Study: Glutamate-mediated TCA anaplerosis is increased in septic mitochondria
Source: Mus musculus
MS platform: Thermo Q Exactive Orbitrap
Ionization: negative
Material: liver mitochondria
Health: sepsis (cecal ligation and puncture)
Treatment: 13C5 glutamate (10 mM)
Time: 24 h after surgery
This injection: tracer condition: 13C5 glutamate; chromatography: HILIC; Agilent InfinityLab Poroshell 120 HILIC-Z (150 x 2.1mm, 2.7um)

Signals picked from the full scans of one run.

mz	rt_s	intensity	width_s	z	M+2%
101.025	1065	6.9e5	4	-	-
288.183	1066	2.5e5	82	-	-
119.035	1066	2.1e5	5	-	-
122.025	1068	8.0e5	4	-	-
285.133	1068	3.1e5	16	-	-
127.015	1070	9.8e5	43	-	-
323.110	1070	9.8e5	39	-	-
121.030	1071	8.7e5	3	-	-
122.025	1071	7.6e5	7	-	-
96.960	1071	5.7e5	5	-	-
119.035	1071	2.5e5	20	-	-
213.111	1071	2.1e5	14	-	-
101.025	1072	6.9e5	10	-	-
110.976	1075	1.2e6	20	-	-
103.040	1075	3.4e6	11	-	-
121.030	1076	7.8e5	4	-	-
89.025	1078	6.5e5	6	-	-
96.960	1078	5.6e5	6	-	-
201.026	1079	5.8e5	4	-	-
122.025	1081	7.3e5	6	-	-
295.113	1083	8.4e5	10	1	5
89.025	1083	6.2e5	7	-	-
96.960	1083	5.7e5	5	-	-
122.025	1084	6.7e5	2	-	-
286.240	1086	2.4e6	43	1	-
101.025	1086	6.4e5	6	-	-
341.195	1087	2.7e6	15	-	-
145.087	1088	1.6e6	5	-	-
75.009	1088	6.7e5	5	-	-
96.960	1088	5.7e5	4	-	-
319.213	1089	7.2e5	15	1	-
122.025	1089	7.1e5	5	-	-
134.047	1089	5.1e5	2	-	-
110.976	1091	1.1e6	3	-	-
89.025	1091	5.9e5	3	-	-
423.199	1091	4.7e5	18	-	-
342.199	1091	4.7e5	15	-	-
89.025	1093	5.8e5	4	-	-
122.025	1093	7.3e5	5	-	-
121.030	1094	7.9e5	9	-	-
134.047	1095	6.2e5	4	-	-
121.030	1097	7.4e5	2	-	-
145.087	1099	4.8e6	11	-	-
110.976	1099	1.3e6	5	-	-
122.025	1099	7.6e5	7	-	-
96.960	1100	6.1e5	10	-	-
119.035	1106	2.0e5	4	-	-
119.035	1111	2.3e5	4	-	-
172.992	1112	3.3e5	11	-	-
174.060	1112	2.1e5	10	-	-
295.113	1114	4.8e5	11	1	-
344.220	1114	2.2e5	11	1	-
316.167	1115	3.3e5	11	1	-
163.004	1118	2.5e5	8	-	-
227.091	1118	9.2e5	20	-	-
119.035	1121	2.2e5	9	-	-
103.040	1121	3.8e6	3	-	-
263.141	1123	1.3e6	10	1	-
110.976	1127	1.4e6	35	-	-
165.020	1127	1.2e6	13	1	-
121.030	1127	1.2e6	198	-	-
142.124	1128	5.4e5	76	-	-
144.067	1128	4.0e5	38	1	-
103.040	1128	4.3e6	8	-	-
103.040	1133	4.2e6	2	-	-
344.220	1134	3.0e5	14	1	-
372.215	1135	2.0e5	11	1	-
145.087	1136	3.9e6	15	-	-
371.231	1136	2.2e5	10	1	-
174.114	1143	5.0e5	66	-	-
119.035	1143	2.8e5	25	-	-
362.209	1146	2.2e5	17	-	-
359.160	1149	8.5e5	9	1	-
316.168	1150	8.8e5	9	1	-
119.035	1150	2.4e5	4	-	-
358.236	1152	3.0e5	15	1	-
354.241	1152	1.9e5	9	1	-
99.007	1153	2.2e5	52	-	-
119.035	1154	3.2e5	5	-	-
210.151	1156	2.1e5	12	1	-
328.225	1156	2.0e5	15	1	-
342.241	1158	4.8e5	15	1	-
378.205	1158	3.3e5	13	1	-
175.098	1159	2.5e6	21	1	-
168.065	1160	1.5e6	9	1	-
113.022	1160	6.0e5	50	-	-
241.193	1162	3.8e5	8	1	-
227.177	1162	3.3e5	9	-	-
388.229	1162	3.1e5	8	1	-
345.277	1162	2.8e5	9	-	-
285.256	1162	2.6e5	10	-	-
246.982	1162	2.5e5	47	-	-
415.319	1163	3.4e5	8	1	-
374.213	1163	3.1e5	11	-	-
297.256	1163	1.9e5	14	-	-
263.013	1163	5.9e5	22	-	-
356.256	1163	2.1e5	8	-	-
103.040	1164	4.6e6	5	-	-
127.015	1164	1.4e6	214	-	-
150.002	1164	5.4e5	44	-	-
181.010	1164	3.6e5	41	-	-
427.020	1164	2.1e5	12	-	-
127.002	1165	1.5e6	126	-	-
223.021	1165	3.0e6	125	1	-
305.024	1165	2.1e6	63	1	-
345.016	1165	6.4e5	19	-	-
350.152	1165	2.2e5	17	-	-
387.027	1166	1.1e6	36	1	-
447.036	1166	5.8e5	11	-	-
383.119	1166	3.1e5	16	-	-
469.031	1166	2.9e5	28	-	-
209.005	1166	2.3e5	74	-	-
291.008	1166	2.1e5	61	-	-
365.033	1166	1.4e6	14	1	-
202.027	1166	1.3e6	16	1	8
99.926	1167	2.0e5	140	-	-
283.029	1168	2.6e6	16	1	15
156.991	1168	2.6e5	44	-	-
327.056	1168	2.1e5	16	-	-
187.010	1168	4.7e5	17	1	-
284.030	1168	2.8e5	14	-	-
367.030	1168	2.0e5	15	-	-
269.014	1168	2.0e5	14	-	-
241.070	1168	2.0e5	15	-	-
325.018	1169	2.4e5	20	-	-
311.061	1169	2.1e5	16	-	-
359.016	1169	2.3e5	13	-	-
229.057	1170	3.4e5	18	1	-
189.009	1170	1.1e6	23	1	-
261.030	1170	3.1e5	25	-	-
185.031	1170	2.3e5	20	-	-
301.115	1170	2.2e5	22	-	-
299.007	1171	2.3e6	24	1	-
381.010	1171	1.4e6	22	-	-
237.075	1171	5.8e5	18	1	-
174.993	1171	3.3e5	26	-	-
338.999	1171	2.3e5	21	-	-
111.082	1172	1.0e6	21	1	-
103.040	1172	3.9e6	2	-	-
202.988	1172	6.3e5	24	-	-
463.014	1172	4.3e5	21	-	-
220.997	1172	2.6e5	25	-	-
155.072	1173	4.3e5	32	-	-
189.980	1173	2.8e5	24	-	-
245.035	1174	3.3e5	26	-	-
317.093	1175	4.6e5	26	1	-
399.096	1176	2.7e5	24	-	-
110.976	1181	1.9e6	48	-	-
185.044	1185	1.2e6	119	-	-
170.083	1186	1.3e6	16	1	-
137.025	1186	1.0e6	15	-	-
93.035	1186	7.7e5	15	1	-
240.125	1186	3.0e5	15	1	-
171.067	1189	5.8e5	13	1	-
127.077	1189	4.3e5	15	-	-
296.185	1189	4.2e5	103	-	-
356.256	1189	2.6e5	17	-	-
267.047	1190	2.3e5	82	-	-
116.929	1195	6.2e5	187	-	-
126.905	1195	5.5e5	164	-	-
119.035	1199	2.2e5	5	-	-
122.025	1203	1.0e6	195	-	-
357.313	1203	2.0e5	26	-	-
311.141	1208	1.2e6	14	1	-
110.976	1211	2.3e6	29	-	-
134.048	1211	7.7e5	206	-	-
221.140	1211	6.3e5	78	-	-
119.035	1211	2.2e5	12	-	-
214.182	1212	3.7e6	113	-	-
169.049	1212	5.2e5	129	1	-
169.087	1215	4.0e5	34	1	-
200.946	1215	3.9e5	112	-	-
96.960	1218	1.9e6	134	-	-
89.025	1218	9.0e5	199	-	-
75.009	1218	8.5e5	336	-	-
87.009	1218	4.5e5	205	-	-
183.103	1218	4.4e5	15	1	-
129.092	1218	1.9e5	19	-	-
241.074	1219	2.5e5	8	-	-
197.096	1219	2.4e5	42	-	-
144.103	1220	7.9e5	58	-	-
173.082	1220	3.2e5	103	-	-
215.185	1222	4.9e5	145	-	-
282.949	1223	2.4e5	110	-	-
119.035	1226	2.5e5	13	-	-
145.087	1227	3.2e6	145	-	-
172.098	1227	6.8e5	99	-	-
244.156	1228	3.4e6	14	1	-
321.229	1228	4.1e5	79	-	-
326.159	1229	2.6e5	14	1	-
228.198	1230	3.0e5	139	-	-
148.953	1233	2.1e5	110	-	-
203.129	1235	1.1e6	92	-	-
171.103	1236	4.9e6	15	-	-
390.172	1239	3.5e5	10	1	-
198.114	1241	1.9e6	12	1	-
404.187	1241	2.5e5	12	1	-
101.025	1242	8.7e5	202	-	-
115.040	1242	3.4e5	222	-	-
119.035	1242	2.0e5	3	-	-
300.219	1243	3.5e5	16	1	-
103.040	1244	4.2e6	3	-	-
708.123	1245	2.7e5	8	-	-
214.182	1246	3.5e6	49	-	-
187.098	1246	4.5e6	9	1	1
209.080	1246	2.2e6	9	1	-
686.142	1246	7.0e5	8	-	-
125.097	1246	6.5e5	32	-	-
291.083	1247	4.3e5	9	1	-
151.077	1251	3.0e5	10	-	-
173.130	1251	2.1e5	164	-	-
411.397	1255	3.8e5	18	1	-
141.092	1260	1.8e6	72	-	-
193.085	1260	7.7e5	15	1	-
254.110	1260	3.4e5	15	-	-
209.068	1260	2.8e5	85	-	-
135.045	1260	2.7e6	2	-	-
172.106	1260	2.4e6	20	1	-
113.097	1260	3.2e5	14	-	-
285.133	1261	8.3e5	21	1	-
253.107	1262	2.7e6	19	-	-
335.110	1262	5.6e5	18	1	-
186.114	1263	6.3e5	14	1	-
183.103	1263	3.0e5	12	1	-
119.035	1263	2.3e5	14	-	-
217.049	1265	1.5e6	8	1	-
256.229	1265	1.1e6	18	1	-
136.049	1265	7.2e5	8	1	-
300.255	1266	1.9e5	17	-	-
165.979	1266	2.9e5	13	-	-
280.160	1267	3.3e5	135	-	-
110.976	1268	2.5e6	78	-	-
244.156	1269	9.7e5	12	1	-
168.067	1269	3.3e5	38	-	-
269.089	1273	3.3e5	109	1	-
287.243	1275	2.4e5	127	-	-
173.119	1276	2.4e5	10	-	-
119.035	1278	2.2e5	17	-	-
340.306	1278	2.1e5	35	-	-
339.303	1284	9.8e5	35	-	-
400.328	1284	3.1e5	29	-	-
214.146	1284	3.0e5	10	1	-
375.280	1284	2.8e5	31	1	33
125.061	1284	2.7e5	31	-	-
399.324	1286	1.3e6	33	-	-
103.040	1286	3.9e6	6	-	-
357.313	1289	3.7e5	16	-	-
139.077	1291	8.6e5	13	1	-
197.119	1291	8.4e5	15	1	-
227.130	1291	2.7e5	12	1	-
499.413	1294	8.4e5	19	1	6
728.152	1299	2.9e5	7	1	-
405.113	1300	3.4e5	19	-	-
323.110	1300	1.2e6	17	1	-
94.030	1302	5.7e5	5	-	-
89.025	1302	5.3e5	9	-	-
217.062	1302	3.5e5	16	1	-
279.053	1302	2.2e5	13	-	-
605.291	1302	2.6e5	12	1	-
523.288	1303	1.6e6	10	1	5
423.199	1303	9.0e5	13	1	-
244.081	1303	6.5e5	23	-	-
159.094	1303	2.1e5	5	-	-
505.202	1303	2.1e5	16	1	-
159.111	1303	2.0e5	2	-	-
159.107	1303	1.3e6	3	1	-
705.378	1303	4.9e5	9	1	13
159.107	1310	6.8e5	8	1	-
285.133	1310	4.3e5	29	-	-
245.097	1312	4.5e5	8	1	6
103.040	1315	3.0e6	4	-	-
184.098	1316	6.3e5	10	1	-
186.114	1319	8.9e5	17	-	-
256.120	1319	3.3e5	10	1	-
115.077	1320	3.4e5	12	-	-
230.140	1322	1.9e5	11	-	-
139.077	1326	5.7e5	16	1	-
201.114	1327	2.2e5	11	-	-
197.119	1329	4.4e5	16	1	-
393.290	1331	2.1e5	14	-	-
151.040	1331	2.1e5	17	-	-
357.313	1332	2.2e6	16	1	2
218.140	1332	8.7e5	163	-	-
517.424	1332	5.0e5	18	1	-
214.146	1332	2.4e5	16	1	-
158.119	1332	8.3e5	62	1	-
207.013	1333	1.3e6	7	1	4
119.035	1335	1.9e5	14	-	-
208.135	1341	2.9e5	15	-	-
297.219	1343	2.2e5	11	1	-
110.976	1344	2.0e6	32	-	-
96.960	1344	9.7e5	87	-	-
144.103	1344	4.0e5	19	1	-
127.015	1345	1.2e6	193	-	-
89.025	1345	7.7e5	184	-	-
240.161	1345	2.9e5	9	1	-
225.114	1345	2.3e5	8	1	-
119.035	1345	2.0e5	5	-	-
122.025	1345	7.8e5	523	-	-
171.103	1347	2.1e6	94	-	-
121.030	1347	8.3e5	395	-	-
228.161	1347	7.7e5	12	-	-
244.156	1347	4.3e5	21	1	-
242.177	1347	2.3e5	10	1	-
216.125	1347	4.9e5	7	1	-
85.030	1347	3.1e5	12	-	-
173.082	1348	3.9e6	8	1	1
255.086	1348	1.1e6	8	1	-
337.089	1350	2.2e5	8	-	-
170.119	1354	2.1e5	21	-	-
128.108	1355	1.0e6	11	1	-
294.133	1355	3.6e5	8	-	-
288.183	1357	4.2e6	12	1	-
103.040	1357	4.0e6	9	-	-
388.272	1357	5.4e5	13	1	-
264.138	1357	2.7e5	12	-	-
274.167	1357	2.0e5	12	-	-
114.093	1357	1.9e5	11	-	-
159.106	1358	2.5e5	23	-	-
198.114	1359	3.6e5	10	1	-
173.119	1360	2.0e5	8	-	-
279.082	1364	1.1e6	7	1	5
159.106	1366	2.5e5	8	-	-
143.072	1367	2.1e5	16	-	-
103.040	1367	4.4e6	6	-	-
136.041	1367	3.4e5	426	-	-
99.009	1367	2.1e5	122	-	-
103.040	1369	3.1e6	3	-	-
240.125	1371	9.3e5	8	1	-
448.250	1373	2.0e5	11	1	-
284.224	1374	1.1e6	15	1	-
201.114	1374	6.6e5	8	1	-
174.114	1374	2.5e5	180	-	-
548.339	1374	2.5e5	10	1	-
268.193	1374	1.9e5	9	1	-
388.229	1374	4.0e5	11	1	-
196.062	1375	2.2e5	8	-	-
517.424	1376	8.0e5	13	1	-
173.130	1376	2.1e5	181	-	-
357.313	1376	4.8e6	15	1	-
242.141	1377	4.7e5	8	1	-
314.235	1377	3.9e5	8	1	-
393.290	1377	3.8e5	12	1	-
241.157	1377	2.2e5	16	1	-
168.990	1380	4.8e6	2	-	-
321.045	1381	4.6e5	5	1	-
154.088	1383	1.4e6	9	1	-
201.125	1383	1.2e6	12	1	-
169.993	1383	2.8e6	3	-	-
101.002	1383	3.0e5	7	-	-
395.072	1383	2.5e5	7	-	-
458.990	1384	2.2e5	7	-	-
426.967	1384	3.9e6	5	1	-
294.983	1384	3.2e6	7	1	-
448.949	1384	1.0e6	5	1	-
376.986	1384	8.8e5	7	1	-
556.119	1384	2.4e5	5	-	-
146.988	1385	9.2e5	7	1	-
212.975	1385	3.6e5	6	-	-
212.985	1386	2.6e5	7	-	-
86.061	1386	2.4e5	27	-	-
290.198	1386	2.1e5	15	-	-
477.186	1386	2.0e5	7	-	-
390.287	1387	2.2e5	13	-	-
168.994	1387	4.2e5	6	-	-
159.099	1387	2.0e5	9	-	-
229.145	1388	2.5e5	22	-	-
196.135	1391	2.5e6	13	1	-
191.156	1394	3.5e5	12	1	-
419.340	1394	1.9e5	8	1	-
103.040	1394	3.9e6	8	-	-
241.107	1394	3.2e6	12	-	-
226.146	1394	2.9e6	12	1	-
142.124	1394	5.0e5	14	1	-
369.277	1394	4.1e5	15	1	-
352.248	1394	3.3e5	15	-	-
261.135	1394	2.0e5	11	-	-
182.083	1395	2.4e5	8	-	-
274.203	1395	5.9e5	13	1	-
159.107	1395	1.9e5	6	-	-
370.272	1398	2.7e5	11	1	-
590.358	1400	1.9e5	9	-	-
209.130	1401	1.9e6	9	1	-
185.130	1401	3.2e5	12	-	-
159.100	1401	2.0e5	35	-	-
119.035	1401	2.0e5	105	-	-
284.224	1403	5.6e5	16	-	-
185.119	1404	6.0e5	13	-	-
228.161	1404	2.1e6	8	1	-
231.115	1407	4.3e5	6	-	-
249.125	1407	2.8e5	7	-	-
103.040	1408	3.9e6	10	-	-
285.256	1408	4.0e5	77	1	-
242.141	1409	3.5e5	12	1	-
377.277	1410	8.2e5	15	-	-
258.135	1410	5.1e5	7	1	-
199.044	1410	2.5e5	6	-	-
499.413	1412	2.6e6	16	1	-
385.308	1412	6.0e5	15	1	-
214.146	1412	2.1e5	11	-	-
